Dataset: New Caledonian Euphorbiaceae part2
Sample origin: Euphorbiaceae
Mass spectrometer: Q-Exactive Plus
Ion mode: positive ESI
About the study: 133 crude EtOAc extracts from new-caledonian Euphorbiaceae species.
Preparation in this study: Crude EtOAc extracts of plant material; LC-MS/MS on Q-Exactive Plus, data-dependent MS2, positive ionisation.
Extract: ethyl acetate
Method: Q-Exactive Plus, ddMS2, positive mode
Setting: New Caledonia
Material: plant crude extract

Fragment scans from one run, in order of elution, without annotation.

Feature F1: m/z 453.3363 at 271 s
[81.0704,34]
[93.0702,29]
[95.0859,64]
[105.0702,38]
[107.0858,64]
[109.1014,45]
[119.0857,65]
[121.1013,54]
[133.1012,49]
[135.1168,34]
[145.1011,47]
[147.1168,28]
[159.1167,55]
[161.1324,34]
[173.1324,35]
[175.1480,34]
[187.1481,60]
[189.1637,95]
[201.1636,100]
[213.1637,38]
[215.1793,44]
[219.1740,30]

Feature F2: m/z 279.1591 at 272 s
[57.0706,16]
[67.0549,17]
[81.0704,28]
[93.0702,14]
[95.0859,27]
[105.0701,15]
[107.0857,13]
[109.1015,12]
[119.0856,23]
[121.1012,12]
[131.0855,20]
[133.1012,50]
[135.1170,10]
[145.1010,9]
[147.1165,17]
[149.0233,68]
[173.1323,100]
[174.1364,11]
[175.1480,47]
[191.1427,23]
[201.1270,13]
[219.1377,18]

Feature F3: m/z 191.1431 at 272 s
[69.0705,10]
[91.0546,5]
[93.0703,13]
[95.0858,10]
[105.0702,22]
[105.9633,10]
[107.0858,20]
[109.1014,9]
[119.0856,9]
[121.1013,31]
[131.0855,27]
[133.1012,100]
[134.1046,7]
[135.0805,14]
[135.1168,10]
[145.1011,13]
[147.1166,12]
[149.0960,8]
[149.1324,34]
[158.1087,7]
[173.1324,37]
[191.1428,31]

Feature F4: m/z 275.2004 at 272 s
[55.0550,19]
[67.0548,19]
[69.0705,23]
[79.0548,20]
[81.0704,35]
[83.0861,16]
[91.0546,45]
[93.0702,28]
[95.0858,33]
[105.0700,82]
[107.0858,32]
[109.1014,18]
[119.0857,79]
[121.1013,18]
[131.0855,23]
[133.1012,94]
[145.1011,35]
[147.1167,89]
[159.1167,38]
[161.1322,24]
[257.1902,18]
[275.2003,100]

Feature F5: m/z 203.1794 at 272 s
[67.0548,5]
[69.0705,8]
[81.0704,14]
[84.9602,24]
[91.0547,6]
[93.0703,8]
[95.0859,75]
[105.0702,21]
[107.0858,25]
[109.1014,27]
[119.0856,18]
[121.1013,30]
[123.1168,7]
[133.1012,41]
[145.1013,6]
[147.1168,47]
[148.1194,4]
[161.1325,17]
[162.9738,6]
[175.1482,8]
[180.9839,5]
[203.1794,100]

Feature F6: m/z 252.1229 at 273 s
[140.0341,33]
[168.0291,15]
[182.0811,88]
[183.0845,6]
[210.0759,100]
[211.0793,8]

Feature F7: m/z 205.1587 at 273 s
[69.0705,17]
[81.0703,59]
[83.0496,29]
[93.0703,17]
[95.0858,49]
[105.0702,48]
[107.0858,35]
[109.1014,15]
[113.9638,17]
[119.0856,35]
[121.1013,30]
[123.1169,91]
[131.0855,35]
[133.1012,27]
[135.1166,17]
[145.1011,86]
[147.1169,25]
[159.1172,15]
[173.1323,34]
[175.1480,100]
[187.1481,53]
[205.1585,77]

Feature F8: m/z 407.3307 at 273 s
[81.0703,25]
[93.0702,20]
[95.0859,48]
[105.0701,23]
[107.0858,41]
[109.1014,33]
[119.0856,31]
[121.1013,41]
[123.1169,20]
[133.1012,28]
[135.1167,21]
[145.1012,34]
[149.1325,19]
[159.1168,24]
[173.1323,34]
[175.1479,23]
[187.1479,100]
[189.1637,24]
[201.1638,28]
[213.1635,41]
[215.1792,32]
[407.3302,21]

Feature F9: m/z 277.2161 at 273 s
[55.0549,22]
[67.0549,44]
[69.0704,31]
[79.0547,54]
[81.0704,66]
[83.0860,24]
[91.0545,18]
[93.0703,100]
[95.0858,63]
[97.1015,12]
[105.0701,25]
[107.0858,77]
[109.1014,30]
[119.0858,26]
[121.1013,87]
[133.1011,30]
[135.1168,88]
[145.1009,12]
[147.1167,26]
[149.1325,41]
[161.1325,13]
[277.2157,38]

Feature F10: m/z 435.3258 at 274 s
[81.0705,25]
[95.0859,61]
[105.0700,29]
[107.0859,56]
[109.1014,34]
[119.0856,58]
[121.1011,37]
[133.1012,43]
[145.1011,53]
[147.1167,33]
[159.1167,63]
[171.1163,25]
[173.1325,48]
[175.1478,57]
[187.1479,40]
[189.1639,45]
[199.1480,47]
[201.1636,100]
[213.1636,56]
[215.1794,30]
[389.3192,35]
[435.3255,40]

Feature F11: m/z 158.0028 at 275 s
[55.9351,19]
[72.9377,2]
[74.9380,8]
[76.9334,5]
[78.9975,21]
[88.9688,3]
[90.9481,4]
[97.0079,26]
[102.0916,4]
[106.9921,100]
[107.9506,4]
[114.9716,2]
[115.9642,20]
[117.9351,3]
[117.9596,16]
[125.0025,90]
[128.9507,24]
[133.9747,3]
[135.9453,11]
[146.9611,6]
[153.9557,3]
[158.0026,2]

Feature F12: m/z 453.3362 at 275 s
[81.0702,33]
[93.0702,36]
[95.0858,81]
[105.0700,38]
[107.0858,69]
[109.1013,57]
[119.0857,70]
[121.1013,71]
[133.1011,73]
[135.1167,39]
[145.1009,53]
[147.1164,39]
[159.1167,68]
[161.1322,43]
[173.1315,29]
[175.1478,49]
[187.1480,78]
[189.1635,74]
[201.1634,100]
[205.1584,29]
[213.1634,39]
[215.1797,45]

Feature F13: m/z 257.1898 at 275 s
[93.0703,12]
[95.0858,11]
[107.0856,13]
[109.1012,11]
[119.0856,15]
[121.1012,100]
[131.0854,13]
[135.0804,19]
[143.0854,16]
[145.1010,21]
[157.1009,19]
[159.1167,14]
[169.1009,10]
[171.1164,13]
[173.1322,18]
[183.1165,11]
[197.1322,9]
[199.1478,39]
[213.1637,10]
[215.1793,9]
[239.1794,13]
[257.1896,43]

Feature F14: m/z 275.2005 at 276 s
[55.0550,22]
[67.0548,20]
[69.0703,20]
[79.0548,18]
[81.0703,36]
[91.0545,44]
[93.0702,25]
[95.0858,32]
[105.0701,79]
[107.0856,30]
[109.1014,20]
[117.0701,14]
[119.0856,79]
[121.1012,18]
[131.0855,21]
[133.1011,100]
[145.1011,31]
[147.1166,70]
[149.0958,14]
[159.1169,23]
[161.1324,17]
[275.2001,82]

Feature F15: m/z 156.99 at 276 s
[74.9380,24]
[78.9975,16]
[92.9484,7]
[97.0079,31]
[102.0916,3]
[106.9921,93]
[113.9639,2]
[115.9642,79]
[125.0025,100]
[126.9554,2]
[130.0078,2]
[133.9746,13]
[142.0776,3]

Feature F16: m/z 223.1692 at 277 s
[55.0549,22]
[62.0191,27]
[67.0548,65]
[69.0704,43]
[79.0546,39]
[81.0703,92]
[83.0859,22]
[93.0702,75]
[95.0858,98]
[107.0857,59]
[109.1014,46]
[121.1012,100]
[131.0855,18]
[135.0803,20]
[135.1167,44]
[137.1323,43]
[155.9745,46]
[163.1481,17]
[177.1637,65]
[177.9562,27]
[187.1482,18]
[205.1586,30]

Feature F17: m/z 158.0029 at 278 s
[55.9351,18]
[72.9377,2]
[74.9380,9]
[76.9335,6]
[78.9975,19]
[88.9688,3]
[90.9481,4]
[97.0079,29]
[102.0917,5]
[106.9922,100]
[107.9506,4]
[114.9717,3]
[115.9642,24]
[117.9596,17]
[125.0026,98]
[128.9508,24]
[133.9745,4]
[135.9453,11]
[135.9697,2]
[146.9611,6]
[153.9558,3]
[158.0027,3]

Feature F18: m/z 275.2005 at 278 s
[55.0550,26]
[67.0549,35]
[69.0705,28]
[79.0547,27]
[81.0704,52]
[83.0860,21]
[91.0546,55]
[93.0703,41]
[95.0859,46]
[105.0702,88]
[107.0857,37]
[109.1014,23]
[119.0857,89]
[121.1013,29]
[131.0856,26]
[133.1012,100]
[145.1011,31]
[147.1167,72]
[148.1201,19]
[159.1168,27]
[161.1323,23]
[275.2003,59]

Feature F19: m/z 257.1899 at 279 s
[81.0703,29]
[95.0859,30]
[105.0701,22]
[107.0858,20]
[117.0701,23]
[119.0856,27]
[121.1013,52]
[131.0855,65]
[133.1014,26]
[143.0854,24]
[145.1011,94]
[157.1011,54]
[159.1167,70]
[169.1011,29]
[171.1164,39]
[173.1324,48]
[183.1165,36]
[185.1322,33]
[197.1322,30]
[199.1478,43]
[239.1789,38]
[257.1895,100]

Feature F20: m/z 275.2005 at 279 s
[55.0549,19]
[67.0548,25]
[69.0704,21]
[79.0547,26]
[81.0703,48]
[91.0546,44]
[93.0702,34]
[95.0858,34]
[105.0701,79]
[107.0857,36]
[109.1013,18]
[119.0856,85]
[121.1013,26]
[131.0855,25]
[133.1011,100]
[145.1010,26]
[147.1167,73]
[149.0960,21]
[159.1167,27]
[161.1323,20]
[173.1323,20]
[275.2001,83]

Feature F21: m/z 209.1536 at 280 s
[67.0548,35]
[69.0704,20]
[81.0704,100]
[93.0703,37]
[95.0859,82]
[97.0650,16]
[107.0859,39]
[109.0649,32]
[109.1015,31]
[117.9597,53]
[121.1014,21]
[131.0855,23]
[133.1010,23]
[149.1323,27]
[151.1116,79]
[163.1481,17]
[173.1324,44]
[185.9283,16]
[186.9273,22]
[191.1430,22]
[203.9379,37]
[209.1528,31]

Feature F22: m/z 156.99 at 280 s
[74.9380,26]
[78.9975,18]
[92.9485,8]
[97.0079,30]
[102.0917,3]
[106.9922,92]
[115.9642,86]
[125.0026,100]
[126.9556,2]
[130.0077,2]
[133.9746,16]
[142.0776,3]

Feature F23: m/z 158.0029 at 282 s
[55.9351,19]
[72.9377,3]
[74.9380,8]
[76.9335,5]
[78.9975,19]
[88.9689,3]
[90.9480,4]
[92.9485,2]
[97.0079,29]
[102.0916,4]
[106.9922,100]
[107.9506,3]
[114.9718,3]
[115.9642,22]
[117.9596,17]
[125.0026,95]
[128.9508,24]
[133.9746,3]
[135.9453,11]
[135.9697,3]
[146.9612,6]
[153.9557,4]

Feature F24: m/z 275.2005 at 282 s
[55.0549,24]
[63.9254,42]
[67.0548,37]
[69.0705,25]
[79.0548,25]
[81.0703,48]
[91.0546,49]
[93.0702,49]
[95.0859,45]
[105.0702,86]
[107.0857,34]
[109.1014,24]
[119.0856,82]
[121.1013,37]
[131.0854,26]
[133.1011,100]
[135.1166,27]
[145.1010,38]
[147.1167,70]
[159.1168,29]
[173.1325,26]
[275.1999,56]

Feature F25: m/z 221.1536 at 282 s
[69.0704,8]
[81.0703,10]
[93.0702,6]
[95.0859,15]
[105.0700,7]
[107.0858,9]
[109.1013,9]
[119.0855,13]
[121.1014,10]
[133.1010,24]
[147.1165,8]
[151.0751,17]
[161.1324,71]
[162.1355,6]
[165.0906,7]
[174.9850,15]
[175.1479,9]
[179.1427,10]
[185.1323,6]
[203.1426,9]
[203.1786,6]
[221.1534,100]

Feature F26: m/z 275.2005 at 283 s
[55.0549,19]
[67.0548,29]
[69.0704,22]
[79.0547,19]
[81.0703,41]
[91.0546,44]
[93.0702,37]
[95.0858,32]
[105.0701,79]
[107.0857,29]
[117.0701,14]
[119.0856,72]
[121.1012,21]
[131.0855,25]
[133.1011,100]
[145.1009,25]
[147.1166,62]
[149.0959,14]
[159.1167,22]
[161.1322,19]
[173.1324,16]
[275.2002,71]

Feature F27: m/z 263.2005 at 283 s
[55.0548,22]
[69.0704,16]
[79.0547,15]
[81.0703,51]
[83.0860,14]
[93.0702,47]
[95.0858,38]
[101.0601,12]
[107.0857,56]
[109.1013,29]
[119.0855,14]
[121.1012,64]
[123.1170,14]
[133.1011,20]
[135.1166,37]
[147.1167,23]
[149.1323,100]
[163.1476,11]
[203.1796,14]
[207.1376,15]
[220.9058,14]
[263.2003,12]

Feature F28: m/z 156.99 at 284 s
[72.9376,2]
[74.9380,29]
[78.9975,17]
[92.9484,9]
[97.0079,31]
[102.0917,2]
[106.9921,94]
[110.0715,3]
[115.9642,100]
[125.0025,100]
[126.9555,2]
[130.0078,2]
[133.9745,17]
[142.0777,3]
[148.0180,2]

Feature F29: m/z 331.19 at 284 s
[81.0703,4]
[93.0704,3]
[95.0859,10]
[107.0860,4]
[109.1016,4]
[111.0803,3]
[119.0857,4]
[121.1016,3]
[134.0356,3]
[177.0547,18]
[181.0494,100]
[182.0533,4]
[243.1008,31]
[271.0965,5]
[274.8354,2]
[285.8537,10]
[299.1622,11]
[308.8666,3]
[308.8994,3]
[331.1875,10]

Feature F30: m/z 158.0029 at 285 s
[55.9351,17]
[72.9377,2]
[74.9380,10]
[76.9334,6]
[78.9975,19]
[88.9688,3]
[90.9480,4]
[92.9485,4]
[97.0079,30]
[102.0916,4]
[106.9921,100]
[107.9506,4]
[115.9642,27]
[117.9596,20]
[125.0025,99]
[128.9507,21]
[130.0079,2]
[133.9746,4]
[135.9453,10]
[135.9698,3]
[146.9612,7]
[153.9556,3]

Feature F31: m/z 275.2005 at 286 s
[55.0548,17]
[67.0548,27]
[69.0704,20]
[81.0703,40]
[91.0546,41]
[93.0701,36]
[95.0858,35]
[105.0701,74]
[107.0856,33]
[109.1011,18]
[117.0698,15]
[119.0856,65]
[121.1007,22]
[131.0853,25]
[133.1011,100]
[135.1166,17]
[145.1011,30]
[147.1168,62]
[159.1166,27]
[161.1321,17]
[163.1112,15]
[275.2004,67]

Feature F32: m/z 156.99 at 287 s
[53.9397,2]
[72.9376,2]
[74.9380,28]
[78.9975,17]
[92.9484,8]
[97.0079,32]
[102.0916,3]
[106.9922,98]
[110.0715,2]
[115.9642,97]
[125.0025,100]
[126.9556,3]
[130.0079,2]
[133.9746,16]
[142.0776,3]

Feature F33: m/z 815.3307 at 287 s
[195.0626,51]
[213.0733,11]
[281.0992,100]
[282.1031,8]
[299.1103,17]
[367.1361,60]
[368.1391,5]
[385.1464,15]
[453.1725,28]
[454.1727,5]
[471.1839,7]
[539.2095,10]
[557.2156,3]
[625.2417,3]

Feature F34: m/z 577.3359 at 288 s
[65.9907,5]
[81.0703,5]
[123.0415,4]
[161.0574,20]
[177.0883,11]
[189.0886,5]
[193.0836,12]
[203.1043,4]
[229.1197,100]
[230.1235,9]
[245.1137,19]
[245.1501,9]
[259.1298,10]
[261.1456,5]
[277.1406,11]
[313.1763,41]
[327.1918,5]
[329.1715,13]
[345.2039,5]
[395.2180,9]
[411.2501,5]
[413.2274,18]

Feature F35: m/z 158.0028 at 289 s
[55.9351,17]
[72.9376,2]
[74.9380,10]
[76.9334,6]
[78.9975,19]
[88.9688,3]
[90.9480,4]
[92.9484,3]
[97.0079,31]
[102.0916,5]
[106.9921,100]
[107.9505,3]
[115.9642,28]
[117.9596,19]
[125.0025,100]
[128.9507,22]
[133.9746,4]
[135.9453,10]
[135.9699,3]
[146.9612,6]
[153.9557,3]
[158.0028,2]

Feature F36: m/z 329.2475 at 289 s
[69.0703,31]
[81.0702,47]
[93.0703,31]
[95.0858,67]
[107.0858,62]
[109.1013,73]
[111.0806,26]
[119.0858,66]
[121.1013,54]
[123.0806,100]
[133.1010,53]
[135.1167,30]
[147.1169,42]
[151.1118,38]
[159.1168,44]
[173.1317,34]
[187.1481,26]
[199.1481,30]
[211.1482,27]
[229.1587,29]
[311.2366,38]
[329.2460,68]

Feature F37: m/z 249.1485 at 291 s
[69.0705,6]
[81.0703,11]
[95.0859,10]
[107.0857,6]
[113.0234,17]
[119.0856,5]
[121.1013,28]
[123.0804,5]
[135.0803,5]
[137.0598,5]
[137.1326,7]
[151.0755,6]
[175.0753,15]
[179.0701,70]
[189.0912,6]
[189.1276,9]
[193.0857,8]
[203.1431,7]
[213.1268,8]
[231.1377,100]
[232.1412,14]
[249.1479,19]

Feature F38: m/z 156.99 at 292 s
[72.9378,2]
[74.9381,30]
[78.9975,16]
[92.9485,9]
[97.0080,29]
[102.0917,3]
[106.9922,90]
[110.0715,2]
[115.9643,100]
[125.0026,95]
[126.9555,2]
[130.0078,2]
[133.9746,17]
[142.0778,2]

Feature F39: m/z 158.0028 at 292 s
[55.9351,15]
[72.9377,2]
[74.9381,12]
[76.9335,8]
[78.9975,20]
[88.9689,2]
[90.9480,3]
[92.9485,3]
[97.0080,29]
[102.0917,4]
[106.9922,100]
[107.9506,3]
[115.9643,30]
[117.9597,23]
[125.0026,95]
[128.9508,20]
[133.9747,4]
[135.9453,10]
[135.9700,3]
[146.9613,5]
[153.9556,3]
[158.0029,2]

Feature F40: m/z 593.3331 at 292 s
[65.9258,2]
[106.0392,2]
[161.0571,36]
[163.1127,2]
[189.0890,3]
[193.0837,5]
[203.1045,3]
[229.1197,100]
[230.1231,5]
[245.1142,6]
[261.1100,8]
[311.1619,13]
[327.1944,3]
[329.1722,27]
[395.2185,6]
[411.2104,2]
[429.2252,5]

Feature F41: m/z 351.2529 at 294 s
[67.0548,45]
[79.0546,45]
[81.0703,59]
[91.0546,29]
[93.0703,89]
[95.0858,56]
[105.0701,51]
[107.0858,82]
[109.1013,28]
[119.0856,68]
[121.1013,76]
[131.0855,32]
[133.1012,85]
[135.1167,76]
[145.1010,44]
[147.1167,85]
[149.1324,49]
[159.1166,33]
[161.1324,55]
[171.1172,27]
[175.1479,31]
[259.2054,100]

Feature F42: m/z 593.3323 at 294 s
[161.0570,87]
[162.0606,10]
[175.0729,4]
[189.0882,11]
[191.1038,5]
[193.0834,20]
[203.1036,10]
[217.1183,4]
[219.0991,4]
[229.1192,100]
[230.1231,21]
[245.1142,10]
[257.1502,5]
[259.1302,5]
[261.1085,14]
[261.1446,5]
[285.1465,4]
[311.1612,16]
[327.1902,6]
[329.1716,50]
[330.1749,12]
[397.2007,4]

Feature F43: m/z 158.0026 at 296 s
[55.9351,15]
[72.9377,2]
[74.9380,10]
[76.9334,6]
[78.9975,19]
[88.9688,2]
[90.9480,3]
[92.9485,3]
[97.0079,31]
[102.0916,5]
[106.9921,99]
[107.9506,3]
[115.9642,27]
[117.9596,20]
[125.0025,100]
[128.9507,19]
[130.0078,2]
[133.9746,4]
[135.9453,9]
[135.9698,4]
[146.9612,5]
[153.9556,3]

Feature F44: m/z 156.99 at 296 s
[74.9380,29]
[78.9975,16]
[92.9485,10]
[97.0079,26]
[102.0916,2]
[106.9922,83]
[115.9642,100]
[125.0025,91]
[126.9553,2]
[130.0079,2]
[133.9746,17]
[142.0777,3]

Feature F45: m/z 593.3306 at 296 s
[80.0237,5]
[123.0414,5]
[135.0414,9]
[161.0571,100]
[175.0726,9]
[189.0877,14]
[193.0832,44]
[203.1037,8]
[229.1196,62]
[243.1007,7]
[243.1356,10]
[245.1138,16]
[257.1501,9]
[259.1300,27]
[261.1095,26]
[261.1451,19]
[293.1346,13]
[311.1611,10]
[327.1929,9]
[329.1714,37]
[395.2179,5]
[429.2229,10]

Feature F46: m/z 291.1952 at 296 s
[57.0341,26]
[67.0549,14]
[71.0860,43]
[79.0548,19]
[81.0703,24]
[91.0547,16]
[93.0702,21]
[95.0495,15]
[95.0858,22]
[99.0808,30]
[105.0701,14]
[107.0858,21]
[109.0649,23]
[119.0856,19]
[131.0860,15]
[133.1013,14]
[135.0803,24]
[145.1011,18]
[149.0962,16]
[151.1117,15]
[193.1217,18]
[291.1951,100]

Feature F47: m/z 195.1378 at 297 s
[67.0548,50]
[69.0703,19]
[79.0546,38]
[81.0339,37]
[81.0703,100]
[83.0496,28]
[91.0545,31]
[93.0702,82]
[95.0858,51]
[97.0652,19]
[107.0857,37]
[118.9249,24]
[121.0646,19]
[131.0852,19]
[133.1009,31]
[135.1167,61]
[149.1325,22]
[159.1167,30]
[166.9952,52]
[177.1274,23]
[185.0057,44]
[195.1376,24]

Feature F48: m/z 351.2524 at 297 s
[67.0548,34]
[79.0547,45]
[81.0704,57]
[91.0546,27]
[93.0702,91]
[95.0859,52]
[105.0701,65]
[107.0858,58]
[119.0856,76]
[121.1013,57]
[131.0855,26]
[133.1011,80]
[135.1169,70]
[145.1010,36]
[147.1167,86]
[149.1324,39]
[159.1169,37]
[161.1325,52]
[171.1172,26]
[185.1326,27]
[241.1950,26]
[259.2053,100]

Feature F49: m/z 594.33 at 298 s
[65.9253,8]
[133.0624,7]
[135.0411,16]
[149.0569,9]
[159.0776,8]
[161.0570,100]
[162.0606,11]
[175.0723,7]
[177.0878,7]
[189.0879,25]
[193.0831,81]
[194.0871,7]
[229.1195,49]
[230.1231,8]
[243.1351,22]
[245.1140,25]
[257.1508,17]
[259.1297,50]
[261.1089,19]
[261.1454,25]
[293.1359,7]
[329.1713,24]

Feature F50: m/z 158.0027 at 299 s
[55.9351,14]
[74.9380,11]
[76.9335,8]
[78.9975,19]
[88.9688,2]
[90.9480,3]
[92.9485,3]
[94.9438,2]
[97.0079,30]
[102.0916,4]
[106.9922,99]
[107.9506,3]
[115.9642,31]
[117.9596,23]
[125.0026,100]
[128.9507,18]
[133.9746,4]
[135.9453,9]
[135.9699,4]
[146.9612,5]
[153.9557,3]
[158.0025,3]

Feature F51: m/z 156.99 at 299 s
[74.9380,32]
[78.9975,16]
[92.9484,9]
[97.0079,26]
[102.0917,3]
[106.9922,88]
[110.0715,2]
[115.9642,100]
[125.0026,91]
[130.0079,2]
[133.9746,16]
[142.0777,3]

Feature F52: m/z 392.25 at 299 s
[57.0705,12]
[71.0860,12]
[149.0232,100]
[150.0265,13]
[392.2473,6]

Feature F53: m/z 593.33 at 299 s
[80.0237,5]
[81.0702,6]
[106.0389,5]
[123.0415,6]
[133.0621,8]
[135.0414,17]
[161.0572,100]
[175.0727,6]
[177.0885,9]
[189.0889,18]
[191.1036,9]
[193.0835,59]
[203.1035,9]
[229.1196,43]
[243.1351,18]
[245.1153,6]
[257.1499,15]
[259.1308,31]
[261.1096,28]
[261.1456,25]
[293.1340,7]
[329.1690,5]

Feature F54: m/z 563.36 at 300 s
[67.0545,4]
[86.0177,4]
[125.0564,5]
[161.0571,7]
[175.0721,5]
[245.1526,5]
[257.1512,6]
[261.1455,9]
[263.1612,100]
[279.1566,7]
[314.1814,7]
[399.2476,10]
[431.2749,17]
[531.3220,8]

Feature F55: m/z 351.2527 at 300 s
[67.0547,44]
[79.0546,39]
[81.0703,67]
[91.0545,35]
[93.0701,87]
[95.0857,52]
[105.0700,57]
[107.0856,71]
[119.0855,72]
[121.1011,65]
[131.0855,27]
[133.1009,91]
[135.1168,65]
[145.1007,37]
[147.1166,87]
[149.1324,38]
[159.1166,41]
[161.1319,61]
[171.1168,26]
[173.1328,29]
[185.1324,25]
[259.2052,100]

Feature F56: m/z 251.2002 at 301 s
[55.0548,8]
[67.0548,91]
[69.0704,11]
[79.0546,16]
[81.0703,100]
[83.0858,7]
[85.0652,9]
[93.0702,30]
[95.0858,66]
[107.0857,28]
[109.1013,33]
[119.0857,7]
[121.1012,42]
[123.1168,20]
[131.0856,9]
[133.1012,8]
[135.1167,29]
[137.1324,9]
[145.1008,12]
[149.0957,9]
[149.1324,10]
[163.1114,11]

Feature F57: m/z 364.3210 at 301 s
[57.0705,2]
[63.9787,3]
[86.0606,3]
[88.0761,8]
[91.0546,100]
[92.0579,4]
[102.0917,5]
[118.0864,6]
[212.2374,2]
[242.2477,13]
[254.2479,3]
[256.2632,53]
[257.2664,6]
[272.2581,36]
[273.2617,3]
[364.3206,28]

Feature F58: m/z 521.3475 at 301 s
[55.0548,18]
[67.0548,26]
[79.0546,16]
[81.0703,30]
[83.0859,29]
[93.0701,33]
[95.0859,17]
[97.1016,81]
[105.0701,21]
[107.0858,39]
[109.1016,15]
[119.0858,29]
[121.1012,16]
[125.0961,100]
[133.1011,37]
[135.1166,17]
[147.1168,40]
[159.1168,16]
[161.1324,34]
[189.1118,30]
[241.1947,16]
[259.2053,38]

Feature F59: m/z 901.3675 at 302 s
[195.0627,50]
[213.0735,8]
[281.0993,100]
[282.1028,8]
[299.1101,14]
[367.1360,67]
[368.1407,7]
[385.1486,10]
[453.1732,35]
[454.1764,6]
[471.1830,8]
[539.2099,15]
[557.2175,4]
[625.2432,4]
[711.2782,3]

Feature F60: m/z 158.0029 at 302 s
[55.9351,13]
[72.9377,2]
[74.9381,11]
[76.9335,7]
[78.9975,16]
[88.9689,2]
[90.9481,3]
[92.9485,3]
[94.9439,2]
[97.0079,29]
[102.0916,5]
[106.9922,93]
[107.9507,3]
[115.9642,30]
[117.9597,23]
[125.0026,100]
[128.9508,17]
[133.9746,6]
[135.9453,9]
[135.9700,4]
[146.9612,5]
[153.9559,3]

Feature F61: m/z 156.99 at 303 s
[74.9380,30]
[78.9975,13]
[92.9485,8]
[97.0079,23]
[102.0915,2]
[106.9922,76]
[115.9642,100]
[125.0026,79]
[133.9746,16]
[142.0777,2]

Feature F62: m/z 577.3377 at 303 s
[81.0702,5]
[121.1016,4]
[145.1007,4]
[161.0572,22]
[163.1116,4]
[177.0886,5]
[181.1214,4]
[189.0887,4]
[229.1199,61]
[233.1138,4]
[241.1950,4]
[245.1145,25]
[247.1296,5]
[261.1100,4]
[273.1454,4]
[313.1768,100]
[314.1790,6]
[329.1712,11]
[345.2047,4]
[395.2189,4]
[411.2502,4]
[413.2274,21]

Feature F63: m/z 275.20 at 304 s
[55.0549,24]
[67.0548,25]
[69.0705,25]
[79.0547,37]
[81.0704,37]
[91.0547,38]
[93.0702,58]
[95.0858,37]
[105.0701,81]
[107.0858,47]
[109.1016,11]
[119.0855,79]
[121.1012,41]
[131.0859,32]
[133.1012,100]
[135.1167,43]
[145.1012,32]
[147.1166,77]
[159.1173,20]
[161.1324,26]
[257.1892,11]
[275.2006,83]
